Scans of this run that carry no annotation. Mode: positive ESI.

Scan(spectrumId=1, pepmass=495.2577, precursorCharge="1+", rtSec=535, mass_to_charge=np.array([219.0371, 221.0612, 271.0444, 277.0953, 327.2095, 347.2389, 377.2124, 395.2281, 439.2397, 453.9395, 465.2791, 476.4108, 477.2633, 478.1806]), y=np.array([5, 23, 5, 7, 12, 5, 9, 92, 9, 5, 4, 5, 100, 13]))

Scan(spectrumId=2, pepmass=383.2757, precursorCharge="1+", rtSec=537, mass_to_charge=np.array([119.0286, 133.0100, 165.0402, 209.0843, 233.1558, 247.1424, 263.0499, 269.1352, 313.1650, 337.1866, 341.1005, 347.1752, 365.1944, 366.2084]), y=np.array([11, 7, 23, 20, 5, 14, 8, 100, 42, 17, 6, 9, 79, 20]))

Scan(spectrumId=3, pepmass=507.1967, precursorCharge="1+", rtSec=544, mass_to_charge=np.array([371.1865, 427.1670, 445.2984, 447.2502, 451.3192, 461.2340, 465.6988, 471.2029, 472.2072, 477.2558, 488.2641, 489.3768, 490.2044, 491.1290]), y=np.array([4, 47, 3, 4, 4, 5, 2, 5, 14, 4, 8, 40, 100, 2]))

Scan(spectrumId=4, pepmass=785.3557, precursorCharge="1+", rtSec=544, mass_to_charge=np.array([184.0730, 187.0952, 207.9977, 239.8413, 355.1354, 395.1664, 413.1775, 453.2077, 541.2250, 578.5274, 581.2561, 599.2658, 639.2972, 785.3553]), y=np.array([25, 3, 6, 2, 13, 10, 20, 15, 21, 2, 14, 22, 9, 100]))

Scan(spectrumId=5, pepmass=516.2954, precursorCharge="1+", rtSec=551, mass_to_charge=np.array([355.3103, 409.3211, 429.2434, 456.2297, 459.3635, 460.2929, 470.2417, 474.8965, 481.2254, 486.3015, 497.3880, 498.2473, 499.2068, 507.2238]), y=np.array([14, 13, 17, 10, 16, 25, 19, 15, 40, 13, 11, 88, 100, 15]))

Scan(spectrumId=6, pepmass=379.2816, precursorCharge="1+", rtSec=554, mass_to_charge=np.array([233.0703, 263.1803, 265.1465, 299.1381, 303.1754, 309.1633, 323.0747, 333.1750, 343.2020, 347.1533, 349.2082, 351.1866, 361.1611, 362.0954]), y=np.array([6, 2, 100, 3, 16, 59, 2, 15, 5, 2, 12, 4, 31, 12]))

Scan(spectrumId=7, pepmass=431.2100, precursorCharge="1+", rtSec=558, mass_to_charge=np.array([119.0389, 133.0057, 134.9985, 267.1024, 279.0966, 280.0836, 281.1282, 295.0720, 311.1137, 319.0437, 320.1067, 325.1537, 343.1241, 413.1900]), y=np.array([100, 7, 96, 14, 7, 8, 30, 19, 22, 9, 12, 8, 9, 35]))

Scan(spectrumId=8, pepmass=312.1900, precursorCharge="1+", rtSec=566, mass_to_charge=np.array([153.0542, 154.0569, 181.0495, 209.1167, 210.1202, 237.1116, 238.1152, 256.1260, 276.1626, 294.1730]), y=np.array([4, 2, 3, 41, 100, 31, 86, 6, 2, 2]))

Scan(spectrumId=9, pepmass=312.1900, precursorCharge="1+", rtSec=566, mass_to_charge=np.array([237.1084, 238.0985, 255.1064, 256.1045, 293.3283, 294.1596]), y=np.array([5, 12, 11, 36, 3, 100]))

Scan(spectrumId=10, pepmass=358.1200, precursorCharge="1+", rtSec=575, mass_to_charge=np.array([128.9815, 132.9984, 148.9941, 194.0150, 247.0300, 269.1099, 277.0761, 294.1050, 295.0882, 312.1102, 322.1245, 339.4050, 340.1261, 341.1478]), y=np.array([4, 5, 10, 4, 7, 4, 16, 14, 52, 56, 5, 7, 100, 16]))

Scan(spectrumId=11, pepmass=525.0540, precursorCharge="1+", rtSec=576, mass_to_charge=np.array([413.1630, 433.0250, 440.2014, 465.2920, 469.1737, 478.2196, 479.2976, 481.1461, 489.2528, 490.2032, 506.2832, 507.2697, 508.2256, 515.9961]), y=np.array([12, 33, 14, 8, 19, 9, 13, 9, 16, 12, 47, 100, 55, 14]))

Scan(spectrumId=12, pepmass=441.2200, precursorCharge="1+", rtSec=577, mass_to_charge=np.array([211.2189, 213.0753, 227.0802, 228.1107, 335.1010, 347.0918, 385.2250, 395.1981, 405.2476, 406.1334, 413.2146, 422.3458, 423.2289, 424.2332]), y=np.array([8, 9, 12, 10, 23, 47, 9, 8, 12, 16, 8, 51, 100, 23]))

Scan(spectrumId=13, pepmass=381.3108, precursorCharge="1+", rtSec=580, mass_to_charge=np.array([220.1700, 311.2509, 328.2812, 329.2668, 335.2150, 345.2343, 346.2846, 347.2810, 363.2990, 364.2842, 364.9289]), y=np.array([2, 6, 21, 15, 2, 2, 96, 13, 80, 100, 5]))

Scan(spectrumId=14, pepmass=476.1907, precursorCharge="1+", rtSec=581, mass_to_charge=np.array([119.0261, 133.0223, 251.0975, 267.1364, 279.0919, 297.0772, 356.1349, 399.1574, 413.1844, 420.1969, 430.1846, 441.3221, 458.2353, 459.2385]), y=np.array([100, 9, 30, 26, 26, 8, 16, 52, 27, 22, 94, 16, 37, 63]))

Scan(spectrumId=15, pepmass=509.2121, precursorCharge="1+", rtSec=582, mass_to_charge=np.array([95.0855, 119.0854, 133.0645, 151.0724, 184.0732, 210.1834, 217.1073, 227.2120, 381.1674, 424.1695, 431.1942, 453.1717, 491.2197, 509.2134]), y=np.array([4, 8, 13, 4, 6, 9, 4, 5, 16, 89, 6, 35, 4, 100]))

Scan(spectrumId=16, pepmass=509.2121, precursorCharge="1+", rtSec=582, mass_to_charge=np.array([300.1977, 381.1696, 411.2841, 424.1751, 453.1995, 463.3217, 465.3416, 473.3035, 474.2238, 479.3727, 481.3190, 490.3582, 491.2710, 492.2498]), y=np.array([10, 55, 4, 16, 30, 10, 5, 9, 22, 6, 7, 10, 75, 100]))

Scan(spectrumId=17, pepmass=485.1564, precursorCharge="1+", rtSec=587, mass_to_charge=np.array([337.1098, 371.2152, 391.1317, 395.2867, 411.0956, 425.2621, 429.2469, 439.2694, 449.2513, 450.3424, 455.2724, 466.3158, 467.2697, 468.2810]), y=np.array([54, 8, 8, 8, 7, 9, 7, 12, 10, 6, 6, 19, 100, 29]))

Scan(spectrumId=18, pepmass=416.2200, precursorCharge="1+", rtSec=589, mass_to_charge=np.array([119.0473, 120.0404, 126.9794, 132.9858, 199.0103, 213.0594, 278.0743, 295.0687, 296.0938, 305.0868, 381.2897, 397.3329, 398.2394, 399.1751]), y=np.array([100, 61, 8, 7, 11, 23, 8, 15, 26, 98, 5, 6, 38, 46]))

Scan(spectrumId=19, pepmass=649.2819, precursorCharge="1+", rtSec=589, mass_to_charge=np.array([194.0931, 195.1013, 260.0891, 273.0968, 302.0995, 315.1071, 340.1512, 354.1666, 358.1612, 412.1717, 440.1661, 454.1824, 482.1775, 512.1879]), y=np.array([25, 54, 27, 18, 31, 27, 34, 25, 35, 100, 43, 27, 48, 48]))

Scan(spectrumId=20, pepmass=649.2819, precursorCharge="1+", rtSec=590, mass_to_charge=np.array([420.1233, 512.1927, 514.2369, 530.1833, 532.2377, 558.1860, 567.8193, 570.3400, 576.1985, 588.3038, 614.2944, 630.6780, 631.4242, 632.3297]), y=np.array([17, 52, 27, 66, 19, 100, 6, 5, 92, 16, 31, 7, 22, 50]))

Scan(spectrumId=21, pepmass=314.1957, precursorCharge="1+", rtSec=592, mass_to_charge=np.array([195.0847, 241.1036, 253.1855, 254.1629, 257.1230, 258.1554, 268.1909, 270.0954, 272.1451, 278.2576, 279.1638, 286.1312, 296.2021, 297.1523]), y=np.array([40, 13, 6, 3, 3, 7, 13, 3, 4, 5, 9, 6, 73, 100]))

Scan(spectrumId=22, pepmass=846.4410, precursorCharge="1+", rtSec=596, mass_to_charge=np.array([415.1844, 432.2824, 459.2258, 507.3225, 661.5556, 732.4688, 800.4384, 802.5058, 810.5110, 811.4248, 818.3672, 827.6896, 828.4219, 829.3864]), y=np.array([100, 49, 12, 9, 46, 10, 9, 11, 10, 46, 10, 28, 83, 63]))

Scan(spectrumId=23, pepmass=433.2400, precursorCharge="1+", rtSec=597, mass_to_charge=np.array([135.0041, 235.0623, 236.0597, 299.1479, 320.9177, 322.9140, 351.0948, 363.2755, 377.1161, 387.2572, 389.1672, 397.1838, 415.2415, 416.2259]), y=np.array([6, 11, 13, 8, 17, 12, 5, 7, 10, 8, 5, 7, 60, 100]))

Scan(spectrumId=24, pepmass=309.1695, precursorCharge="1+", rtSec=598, mass_to_charge=np.array([135.0387, 147.0186, 175.0292, 207.0726, 221.0949, 225.0871, 233.1474, 249.1242, 253.1121, 263.1573, 273.1898, 279.1695, 281.2579, 291.1481]), y=np.array([10, 16, 27, 29, 12, 11, 24, 14, 15, 32, 11, 11, 13, 100]))

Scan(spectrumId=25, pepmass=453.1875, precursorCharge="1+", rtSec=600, mass_to_charge=np.array([210.1710, 226.1124, 227.1671, 244.2250, 303.0828, 319.0472, 397.1681, 407.2764, 417.4442, 418.3478, 423.3710, 434.3900, 435.3275, 436.2532]), y=np.array([31, 18, 26, 18, 5, 10, 6, 3, 13, 3, 4, 5, 100, 24]))

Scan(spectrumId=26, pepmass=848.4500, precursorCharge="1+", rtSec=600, mass_to_charge=np.array([416.2933, 434.2025, 649.5851, 663.5822, 715.2678, 747.5309, 767.2905, 785.4584, 802.3774, 813.4541, 829.5286, 830.4075, 831.3551, 848.4485]), y=np.array([26, 22, 30, 23, 55, 35, 34, 43, 28, 83, 22, 100, 88, 64]))

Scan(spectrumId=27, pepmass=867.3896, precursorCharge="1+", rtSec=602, mass_to_charge=np.array([437.1473, 438.2208, 453.3033, 758.4835, 807.5838, 813.9805, 823.5048, 831.7154, 832.5408, 849.3323, 850.4164]), y=np.array([100, 2, 7, 2, 5, 3, 3, 2, 3, 14, 10]))

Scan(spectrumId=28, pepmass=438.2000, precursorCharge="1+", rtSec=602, mass_to_charge=np.array([210.1886, 235.0759, 303.1398, 349.3318, 364.1971, 367.2448, 368.3136, 382.2950, 392.1836, 402.2822, 403.2580, 419.2652, 420.2843, 421.2566]), y=np.array([7, 95, 7, 9, 7, 19, 8, 8, 13, 14, 15, 35, 100, 80]))

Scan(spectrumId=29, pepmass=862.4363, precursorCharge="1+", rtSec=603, mass_to_charge=np.array([651.6870, 677.6472, 695.4742, 752.2836, 788.1313, 795.0629, 816.2169, 818.5000, 819.3685, 826.5178, 827.4979, 835.7935, 844.3523, 845.3623]), y=np.array([22, 43, 16, 13, 14, 11, 15, 11, 18, 21, 82, 16, 100, 59]))

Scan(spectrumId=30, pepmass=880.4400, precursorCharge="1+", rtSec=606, mass_to_charge=np.array([450.3015, 665.4001, 711.4063, 817.5551, 827.5033, 834.6531, 836.3559, 837.2078, 838.3332, 842.4845, 845.5327, 848.4882, 862.4680, 863.4886]), y=np.array([16, 76, 11, 9, 16, 11, 20, 9, 11, 10, 76, 10, 100, 29]))

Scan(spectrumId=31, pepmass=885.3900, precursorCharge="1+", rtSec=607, mass_to_charge=np.array([283.0042, 453.1906, 454.1954, 455.2186, 625.5983, 734.3078, 749.6229, 850.5076, 867.4398, 868.4391]), y=np.array([6, 75, 100, 65, 12, 3, 4, 3, 8, 4]))

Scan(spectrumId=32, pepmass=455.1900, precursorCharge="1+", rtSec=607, mass_to_charge=np.array([209.1422, 210.1501, 211.1555, 212.1105, 226.1528, 227.1840, 228.1935, 244.1932, 245.1666, 418.3737, 419.3475, 436.3885, 437.3565, 438.3411]), y=np.array([3, 27, 28, 3, 8, 20, 13, 11, 13, 7, 6, 100, 46, 6]))

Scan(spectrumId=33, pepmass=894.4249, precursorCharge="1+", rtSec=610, mass_to_charge=np.array([464.2223, 707.3390, 760.5033, 792.4391, 834.6049, 838.5998, 841.4022, 850.3728, 859.4629, 862.5105, 876.4175, 877.4705, 878.4073, 885.2633]), y=np.array([13, 11, 11, 11, 14, 15, 18, 18, 76, 12, 93, 100, 13, 11]))

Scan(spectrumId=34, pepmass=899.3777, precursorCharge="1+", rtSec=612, mass_to_charge=np.array([453.2578, 469.3214, 498.4319, 585.2782, 619.2496, 639.5417, 742.5315, 749.4187, 797.4405, 814.8017, 823.4664, 853.1678, 881.5121, 882.5196]), y=np.array([100, 16, 18, 16, 30, 28, 21, 16, 15, 25, 17, 26, 96, 22]))

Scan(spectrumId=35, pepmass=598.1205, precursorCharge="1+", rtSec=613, mass_to_charge=np.array([119.0855, 133.0647, 264.0190, 276.0187, 279.1226, 290.0346, 302.0348, 320.0451, 332.0448, 338.0712, 350.0552, 368.0661, 370.0609, 520.9177]), y=np.array([22, 100, 65, 16, 26, 17, 18, 19, 20, 27, 59, 32, 17, 17]))

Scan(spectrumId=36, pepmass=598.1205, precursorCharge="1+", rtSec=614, mass_to_charge=np.array([332.0113, 340.1313, 350.0953, 410.1522, 413.2301, 424.1019, 446.0538, 464.0493, 465.2540, 466.1150, 484.1490, 563.3741, 580.0834, 581.2097]), y=np.array([8, 4, 13, 16, 12, 7, 21, 73, 5, 100, 87, 9, 92, 24]))

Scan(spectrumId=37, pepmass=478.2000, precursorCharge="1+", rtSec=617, mass_to_charge=np.array([119.0245, 120.0457, 121.0416, 251.1033, 252.0939, 253.0871, 280.1548, 281.0904, 358.0934, 415.1773, 430.2383, 432.1776, 460.1912, 461.2159]), y=np.array([75, 39, 10, 19, 12, 15, 10, 15, 16, 28, 10, 100, 38, 36]))

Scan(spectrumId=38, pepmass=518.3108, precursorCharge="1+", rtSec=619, mass_to_charge=np.array([424.1654, 430.3310, 442.2623, 445.1772, 455.2711, 465.2310, 472.2197, 482.2600, 483.2937, 488.3892, 499.2900, 500.2779, 501.2804, 509.5069]), y=np.array([5, 5, 5, 4, 4, 4, 11, 5, 68, 8, 7, 63, 100, 4]))

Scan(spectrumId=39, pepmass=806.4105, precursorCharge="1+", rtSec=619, mass_to_charge=np.array([96.0553, 106.9588, 112.8418, 135.0800, 184.0732, 209.1177, 269.0849, 356.8533, 392.7997, 496.1315, 526.5347, 630.9264, 678.4165, 719.4552]), y=np.array([4, 4, 4, 11, 100, 5, 4, 5, 5, 4, 4, 4, 4, 16]))

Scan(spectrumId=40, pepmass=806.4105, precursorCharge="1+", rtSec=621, mass_to_charge=np.array([603.5672, 605.6782, 607.6603, 621.6611, 637.3511, 652.7863, 719.4877, 746.4755, 762.6408, 770.5692, 771.4166, 788.3126, 789.4563, 806.4202]), y=np.array([6, 5, 13, 19, 4, 6, 20, 4, 4, 6, 100, 28, 31, 13]))

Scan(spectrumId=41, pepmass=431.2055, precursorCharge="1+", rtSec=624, mass_to_charge=np.array([119.0438, 135.0242, 158.9091, 279.1028, 280.1723, 281.1594, 297.1157, 311.2543, 318.9247, 320.9364, 343.1324, 385.1908, 413.2088, 414.1808]), y=np.array([33, 61, 6, 27, 10, 16, 100, 9, 10, 12, 7, 22, 78, 15]))

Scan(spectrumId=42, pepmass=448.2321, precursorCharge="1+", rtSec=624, mass_to_charge=np.array([113.0595, 133.0643, 152.9307, 152.9636, 164.8232, 257.9305, 259.1733, 260.1948, 265.1813, 323.9002, 332.0175, 415.3916, 417.2346, 445.7865]), y=np.array([100, 44, 5, 5, 7, 6, 8, 5, 6, 6, 7, 7, 5, 6]))

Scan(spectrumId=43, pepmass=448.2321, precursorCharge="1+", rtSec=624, mass_to_charge=np.array([113.0783, 297.0454, 301.1751, 413.2288, 429.4034, 430.3528, 431.1721, 432.0312]), y=np.array([5, 11, 2, 5, 3, 13, 100, 2]))

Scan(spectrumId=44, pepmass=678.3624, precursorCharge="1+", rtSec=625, mass_to_charge=np.array([184.0545, 493.2935, 535.3505, 584.1796, 632.3560, 634.2463, 643.3376, 659.7466, 660.5491, 661.4232]), y=np.array([11, 39, 3, 3, 5, 4, 11, 5, 23, 100]))

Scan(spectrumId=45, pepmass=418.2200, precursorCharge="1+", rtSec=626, mass_to_charge=np.array([97.8914, 119.0854, 120.0888, 121.0917, 130.9232, 164.0699, 206.0801, 209.2015, 303.6903, 317.1687, 347.2170, 347.9802, 359.0283, 418.2262]), y=np.array([4, 62, 43, 12, 4, 5, 9, 8, 4, 10, 4, 4, 7, 100]))

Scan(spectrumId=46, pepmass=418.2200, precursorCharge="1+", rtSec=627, mass_to_charge=np.array([119.0465, 120.0401, 121.0541, 122.0439, 127.0424, 279.0803, 280.1046, 296.0937, 297.0773, 298.1089, 383.1740, 399.3058, 400.2713, 401.2094]), y=np.array([94, 100, 31, 5, 6, 6, 8, 7, 24, 23, 12, 5, 27, 19]))

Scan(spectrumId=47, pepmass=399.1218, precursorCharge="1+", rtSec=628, mass_to_charge=np.array([119.0303, 120.0334, 121.0164, 132.9971, 213.0231, 249.0619, 264.0916, 285.0810, 299.1191, 329.1314, 353.1908, 380.2370, 381.1988, 382.2448]), y=np.array([100, 62, 8, 8, 9, 15, 12, 21, 13, 14, 7, 7, 37, 9]))

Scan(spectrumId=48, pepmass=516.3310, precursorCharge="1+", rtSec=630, mass_to_charge=np.array([375.3105, 379.8355, 382.1693, 415.2556, 417.2325, 436.4408, 456.1293, 460.2773, 470.3023, 480.2977, 481.2617, 486.3051, 498.3037, 499.2520]), y=np.array([16, 4, 7, 14, 5, 5, 6, 6, 10, 6, 20, 13, 36, 100]))

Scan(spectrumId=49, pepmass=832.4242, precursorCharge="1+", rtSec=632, mass_to_charge=np.array([295.1393, 355.1465, 418.3254, 437.2177, 438.3021, 647.5753, 697.1406, 745.5643, 751.2422, 779.5208, 796.5473, 797.4431, 814.2772, 815.3931]), y=np.array([15, 16, 24, 20, 17, 13, 16, 19, 15, 31, 23, 74, 100, 73]))

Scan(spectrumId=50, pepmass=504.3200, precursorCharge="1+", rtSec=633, mass_to_charge=np.array([363.2650, 385.1334, 415.2072, 416.1364, 417.3103, 430.1960, 458.2348, 460.3300, 468.2923, 469.2097, 476.3249, 486.3121, 487.2716]), y=np.array([10, 2, 17, 2, 3, 9, 3, 2, 3, 28, 2, 21, 100]))

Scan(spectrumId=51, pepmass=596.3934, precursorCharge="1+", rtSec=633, mass_to_charge=np.array([108.0439, 133.0642, 133.1341, 155.8144, 180.1684, 182.1896, 183.0111, 183.0285, 250.1037, 311.2098, 544.5629, 579.0288, 579.1395, 596.3904]), y=np.array([54, 21, 25, 24, 27, 78, 25, 31, 26, 27, 29, 33, 37, 100]))

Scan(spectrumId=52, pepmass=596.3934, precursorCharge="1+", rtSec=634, mass_to_charge=np.array([182.1432, 183.0736, 415.3530, 515.3935, 533.2558, 536.5290, 550.3906, 551.3720, 560.1949, 561.2518, 578.3512, 579.2797, 580.0430, 587.7076]), y=np.array([100, 3, 2, 5, 8, 3, 4, 4, 3, 11, 37, 52, 4, 5]))

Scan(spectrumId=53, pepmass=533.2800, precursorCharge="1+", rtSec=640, mass_to_charge=np.array([119.0854, 120.0887, 121.0921, 133.0644, 134.0679, 179.0555, 273.0419, 419.2275, 437.2399]), y=np.array([100, 57, 6, 11, 4, 4, 5, 7, 4]))

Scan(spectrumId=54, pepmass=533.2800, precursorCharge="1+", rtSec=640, mass_to_charge=np.array([119.0282, 132.9662, 235.0862, 236.0882, 243.0350, 307.0648, 308.0495, 398.1754, 399.1665, 411.1669, 412.1696, 413.1602, 515.2695, 516.2911]), y=np.array([43, 36, 49, 63, 27, 45, 58, 60, 28, 32, 100, 56, 64, 28]))

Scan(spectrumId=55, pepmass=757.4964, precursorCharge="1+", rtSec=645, mass_to_charge=np.array([269.2257, 343.1389, 437.2662, 503.1298, 603.6590, 623.3066, 663.3200, 666.3218, 670.1776, 711.4136, 721.6617, 722.3966, 739.3920, 740.5179]), y=np.array([5, 100, 45, 5, 9, 7, 5, 5, 6, 7, 5, 16, 43, 31]))

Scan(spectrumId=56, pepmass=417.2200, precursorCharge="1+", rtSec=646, mass_to_charge=np.array([119.0854, 120.0887, 121.0920, 417.2234]), y=np.array([100, 66, 16, 3]))

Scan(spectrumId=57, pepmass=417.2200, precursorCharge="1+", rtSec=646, mass_to_charge=np.array([91.0427, 119.0464, 120.0436, 121.0428, 126.9783, 127.9882, 132.9845, 133.9752, 278.0728, 279.0575, 281.1877, 295.0851, 296.0828, 297.0734]), y=np.array([4, 100, 72, 18, 7, 4, 5, 3, 5, 7, 3, 5, 17, 23]))

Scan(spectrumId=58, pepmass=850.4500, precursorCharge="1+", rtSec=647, mass_to_charge=np.array([436.2707, 437.2212, 553.3597, 650.5576, 651.5363, 665.5820, 716.4011, 717.4056, 763.6161, 790.6475, 814.3490, 815.4421, 832.4681, 833.4180]), y=np.array([11, 35, 63, 9, 100, 13, 9, 11, 13, 12, 15, 31, 48, 43]))

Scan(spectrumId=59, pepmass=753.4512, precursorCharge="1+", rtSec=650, mass_to_charge=np.array([339.2086, 392.3158, 393.3385, 437.1385, 619.3260, 655.4899, 693.4435, 707.3856, 718.4113, 723.4836, 725.3848, 735.3146, 736.3481, 753.4426]), y=np.array([38, 15, 25, 22, 20, 15, 56, 26, 32, 13, 11, 99, 100, 78]))

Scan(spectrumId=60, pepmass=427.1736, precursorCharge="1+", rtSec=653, mass_to_charge=np.array([96.9958, 126.9964, 132.9702, 247.0510, 259.0708, 277.0723, 409.1971, 410.1917]), y=np.array([4, 4, 20, 17, 12, 100, 23, 2]))

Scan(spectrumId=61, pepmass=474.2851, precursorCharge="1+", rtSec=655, mass_to_charge=np.array([119.0501, 132.9959, 193.0445, 248.0633, 279.0924, 281.1335, 295.0940, 324.1079, 397.1745, 398.1684, 415.2137, 439.2535, 456.1935, 457.2344]), y=np.array([10, 19, 4, 5, 3, 3, 4, 10, 14, 5, 100, 5, 16, 6]))

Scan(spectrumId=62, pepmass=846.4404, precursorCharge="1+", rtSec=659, mass_to_charge=np.array([263.0934, 413.2277, 415.2488, 432.1699, 538.4247, 643.4760, 661.7001, 725.4973, 793.9586, 800.2112, 803.5092, 814.4398, 829.5085, 837.6880]), y=np.array([5, 4, 100, 87, 3, 4, 6, 4, 4, 5, 5, 5, 15, 4]))

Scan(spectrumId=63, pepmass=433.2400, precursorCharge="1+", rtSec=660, mass_to_charge=np.array([209.0718, 265.1340, 298.0948, 299.0916, 415.2559, 416.1898]), y=np.array([10, 6, 6, 8, 12, 100]))

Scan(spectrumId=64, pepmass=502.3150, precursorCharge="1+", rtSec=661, mass_to_charge=np.array([195.2078, 323.1331, 361.3018, 373.1626, 415.2299, 429.2939, 467.3951, 472.3997, 483.3890, 484.2297, 485.3238, 486.0487]), y=np.array([3, 3, 3, 3, 10, 5, 6, 3, 2, 12, 100, 3]))

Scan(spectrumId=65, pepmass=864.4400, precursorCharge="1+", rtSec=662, mass_to_charge=np.array([307.2889, 636.2485, 653.6967, 679.7745, 750.3030, 759.7859, 763.5233, 790.4918, 802.4655, 803.6389, 829.5817, 833.4070, 846.4438, 847.5781]), y=np.array([7, 24, 35, 22, 15, 8, 12, 7, 6, 8, 26, 7, 51, 100]))

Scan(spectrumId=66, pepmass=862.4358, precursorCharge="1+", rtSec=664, mass_to_charge=np.array([229.1215, 651.6824, 655.3140, 663.5164, 677.4986, 727.3228, 728.2905, 767.3075, 768.4626, 781.2489, 816.4414, 827.5351, 844.5213, 845.4099]), y=np.array([11, 27, 17, 13, 32, 12, 13, 11, 22, 17, 13, 100, 60, 30]))

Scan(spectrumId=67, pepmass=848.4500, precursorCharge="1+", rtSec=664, mass_to_charge=np.array([415.1979, 416.2120, 417.2587, 432.3176, 433.2927, 434.2526, 532.3865, 629.4068, 649.4978, 747.6407, 813.5212, 829.5295, 830.4527, 831.3619]), y=np.array([70, 100, 64, 13, 9, 18, 10, 12, 11, 41, 38, 12, 32, 53]))

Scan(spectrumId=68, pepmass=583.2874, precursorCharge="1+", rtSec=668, mass_to_charge=np.array([415.1485, 448.0575, 449.1042, 469.1454, 470.2146, 489.1532, 513.4030, 523.3162, 535.4360, 537.2760, 548.3455, 553.3006, 565.3239, 566.3058]), y=np.array([5, 6, 12, 100, 7, 18, 5, 9, 5, 6, 5, 16, 48, 24]))

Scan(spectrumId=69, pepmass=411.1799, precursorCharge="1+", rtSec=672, mass_to_charge=np.array([105.0467, 111.0328, 132.9973, 201.0746, 215.0589, 243.0785, 261.0831, 277.0995, 365.1932, 375.2814, 376.3431, 392.3758, 393.2560, 394.3675]), y=np.array([3, 11, 100, 3, 4, 30, 37, 11, 3, 7, 3, 12, 34, 5]))

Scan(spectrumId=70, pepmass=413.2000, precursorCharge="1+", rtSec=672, mass_to_charge=np.array([119.0432, 129.0064, 133.0331, 134.0129, 173.0435, 199.0851, 215.0633, 227.0476, 245.0737, 261.0781, 263.1052, 279.0979, 395.2270, 396.2267]), y=np.array([28, 15, 27, 4, 7, 11, 8, 6, 13, 6, 15, 100, 76, 6]))

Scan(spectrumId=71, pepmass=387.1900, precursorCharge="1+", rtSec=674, mass_to_charge=np.array([119.0855, 175.0154, 231.0779, 275.0676, 331.1300]), y=np.array([3, 14, 8, 11, 100]))

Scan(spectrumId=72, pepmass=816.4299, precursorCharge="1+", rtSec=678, mass_to_charge=np.array([184.0157, 402.2234, 533.2030, 605.6272, 629.6243, 630.6398, 631.5874, 662.6671, 680.3458, 725.3596, 763.3678, 781.4606, 798.4274, 799.5232]), y=np.array([3, 6, 3, 18, 5, 3, 100, 3, 3, 5, 4, 16, 20, 14]))

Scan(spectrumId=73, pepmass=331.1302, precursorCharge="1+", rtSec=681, mass_to_charge=np.array([83.0693, 174.9689, 181.0022, 227.0066, 231.0360, 249.1281, 271.2050, 275.0520, 285.1295, 295.1356, 303.2226, 312.1745, 313.1614, 314.1484]), y=np.array([7, 48, 6, 5, 31, 6, 6, 100, 7, 6, 7, 9, 54, 4]))

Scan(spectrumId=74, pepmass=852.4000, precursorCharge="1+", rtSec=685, mass_to_charge=np.array([437.1831, 438.2130, 653.6595, 667.6121, 764.6072, 765.6683, 799.5363, 803.6033, 807.4285, 816.6104, 817.4283, 833.6114, 834.5406, 835.5723]), y=np.array([100, 94, 28, 10, 12, 7, 6, 3, 4, 3, 19, 9, 23, 13]))

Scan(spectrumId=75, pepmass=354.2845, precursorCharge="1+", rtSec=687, mass_to_charge=np.array([103.0604, 175.0523, 337.2208]), y=np.array([100, 80, 39]))

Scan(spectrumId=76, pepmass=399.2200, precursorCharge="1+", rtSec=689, mass_to_charge=np.array([119.0367, 119.9145, 128.9966, 133.0038, 249.1289, 261.0668, 263.0980, 279.0757, 299.1439, 329.1294, 353.2032, 363.1890, 371.0800, 381.2213]), y=np.array([100, 5, 8, 6, 3, 18, 13, 31, 8, 4, 4, 4, 3, 26]))

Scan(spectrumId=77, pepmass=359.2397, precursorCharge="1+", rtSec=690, mass_to_charge=np.array([285.1298, 299.1865, 303.1389, 313.1787, 315.1830, 317.2146, 321.2172, 323.2009, 327.0682, 331.2201, 340.2485, 341.2087, 342.1891, 359.2404]), y=np.array([8, 10, 21, 16, 6, 8, 7, 10, 8, 11, 10, 100, 13, 30]))

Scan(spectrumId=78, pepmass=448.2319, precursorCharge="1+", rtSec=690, mass_to_charge=np.array([239.1581, 337.1423, 377.2409, 392.2388, 402.2308, 404.2455, 412.2403, 413.2404, 420.4696, 429.2739, 430.2904, 431.2232, 432.0834, 439.8207]), y=np.array([8, 4, 4, 5, 4, 9, 5, 8, 5, 9, 37, 100, 10, 4]))

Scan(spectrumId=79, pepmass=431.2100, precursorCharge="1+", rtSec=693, mass_to_charge=np.array([119.0735, 281.1318, 297.1179, 311.2578, 319.0483, 320.9090, 357.2047, 361.3231, 368.3166, 385.2043, 395.2277, 413.2137, 414.1619, 415.0374]), y=np.array([9, 9, 20, 10, 9, 15, 60, 10, 12, 21, 9, 100, 55, 18]))

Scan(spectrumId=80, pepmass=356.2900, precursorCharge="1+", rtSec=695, mass_to_charge=np.array([103.0631, 104.0696, 105.0685, 175.0702, 176.0926, 177.0784, 267.9812, 300.1781, 310.2268, 320.1950, 321.2304, 326.0901, 338.1938, 339.2278]), y=np.array([100, 45, 32, 44, 42, 49, 7, 4, 5, 5, 4, 5, 52, 79]))

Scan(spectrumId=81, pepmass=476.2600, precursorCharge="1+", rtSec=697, mass_to_charge=np.array([235.0580, 364.1585, 417.2290, 419.2352, 420.2377, 430.2270, 458.4364, 459.2520]), y=np.array([40, 2, 2, 3, 18, 2, 11, 100]))

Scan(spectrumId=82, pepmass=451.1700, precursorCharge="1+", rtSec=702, mass_to_charge=np.array([242.1760, 283.1633, 301.1481, 333.2245, 377.2291, 391.3008, 395.1626, 405.2553, 406.3061, 407.2921, 415.2556, 432.2798, 433.2739, 434.2693]), y=np.array([7, 10, 10, 8, 19, 11, 26, 10, 11, 8, 12, 20, 100, 37]))

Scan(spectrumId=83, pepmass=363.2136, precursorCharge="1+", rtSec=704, mass_to_charge=np.array([195.0749, 221.0876, 249.1011, 257.1827, 259.1063, 263.0743, 293.0935, 307.0822, 317.1807, 327.0664, 333.1706, 335.1827, 345.1653, 346.2149]), y=np.array([10, 4, 21, 4, 4, 28, 59, 44, 21, 4, 100, 13, 30, 3]))

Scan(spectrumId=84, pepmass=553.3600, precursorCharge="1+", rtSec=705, mass_to_charge=np.array([265.1484, 266.1517, 311.1648, 312.1685, 507.3600, 523.2784, 535.3794, 536.3389]), y=np.array([84, 88, 12, 17, 2, 5, 17, 100]))

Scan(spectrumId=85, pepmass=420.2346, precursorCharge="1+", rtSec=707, mass_to_charge=np.array([195.0693, 364.1704, 373.2272, 374.2349, 376.2472, 384.1907, 385.2421, 390.2061, 402.2231, 403.1672]), y=np.array([10, 4, 33, 25, 100, 2, 4, 2, 10, 15]))

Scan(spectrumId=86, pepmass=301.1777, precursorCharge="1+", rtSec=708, mass_to_charge=np.array([203.1191, 227.0982, 231.0887, 240.1857, 241.1177, 243.1808, 245.1015, 255.1494, 257.1458, 259.1327, 265.1381, 273.1740, 282.2094, 283.1485]), y=np.array([4, 3, 4, 5, 7, 4, 11, 22, 5, 8, 7, 17, 7, 100]))

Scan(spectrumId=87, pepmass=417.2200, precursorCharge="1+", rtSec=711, mass_to_charge=np.array([91.0574, 119.0854, 120.0887, 121.0918, 233.1513, 265.1393, 299.1642, 328.9636, 344.9759, 345.9768, 346.9732, 347.2551, 399.1917, 400.9826]), y=np.array([8, 100, 58, 12, 5, 7, 7, 8, 13, 9, 63, 4, 4, 4]))

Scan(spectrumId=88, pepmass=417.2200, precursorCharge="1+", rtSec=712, mass_to_charge=np.array([119.0364, 120.0430, 121.0477, 126.9996, 133.0094, 134.0032, 278.0898, 279.0850, 295.0584, 296.1031, 297.0842, 347.1033, 399.2157, 400.9872]), y=np.array([100, 70, 18, 8, 7, 4, 5, 8, 6, 17, 22, 5, 17, 4]))

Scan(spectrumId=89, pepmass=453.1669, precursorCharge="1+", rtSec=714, mass_to_charge=np.array([210.1396, 227.1131, 244.1222, 259.1327, 285.0863, 319.0925, 379.2148, 383.1900, 407.3321, 417.2591, 418.3056, 434.3097, 435.3223, 436.2579]), y=np.array([8, 5, 3, 4, 4, 3, 8, 3, 6, 11, 4, 8, 100, 10]))

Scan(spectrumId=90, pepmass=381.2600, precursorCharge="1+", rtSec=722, mass_to_charge=np.array([185.0612, 261.2532, 279.1603, 280.1521, 281.1571, 307.1988, 321.2758, 325.1746, 335.2442, 345.2558, 349.2171, 362.2698, 363.2556, 364.2665]), y=np.array([15, 11, 45, 87, 17, 9, 9, 16, 25, 18, 13, 29, 100, 23]))

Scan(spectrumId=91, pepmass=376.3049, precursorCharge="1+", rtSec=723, mass_to_charge=np.array([133.0600, 151.0184, 191.1933, 320.2111, 330.1715, 331.1575, 332.2337, 335.1076, 340.1924, 341.2183, 347.2704, 348.1666, 358.1870, 359.1758]), y=np.array([6, 100, 4, 9, 14, 4, 3, 14, 4, 70, 4, 4, 43, 38]))

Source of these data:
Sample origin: Homo sapiens
Acquired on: LTQ Orbitrap Velos
Study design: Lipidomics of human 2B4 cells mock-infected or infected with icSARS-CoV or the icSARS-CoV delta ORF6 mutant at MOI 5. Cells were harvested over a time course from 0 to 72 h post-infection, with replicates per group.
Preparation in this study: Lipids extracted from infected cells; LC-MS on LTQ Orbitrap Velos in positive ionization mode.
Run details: dose: MOI 5; strain: 2B4; method: lipidomics, positive ionization, LTQ Orbitrap Velos; treatment: icSARS-CoV delta ORF6 mutant infection; time: 24 h post-infection; material: cells
Title: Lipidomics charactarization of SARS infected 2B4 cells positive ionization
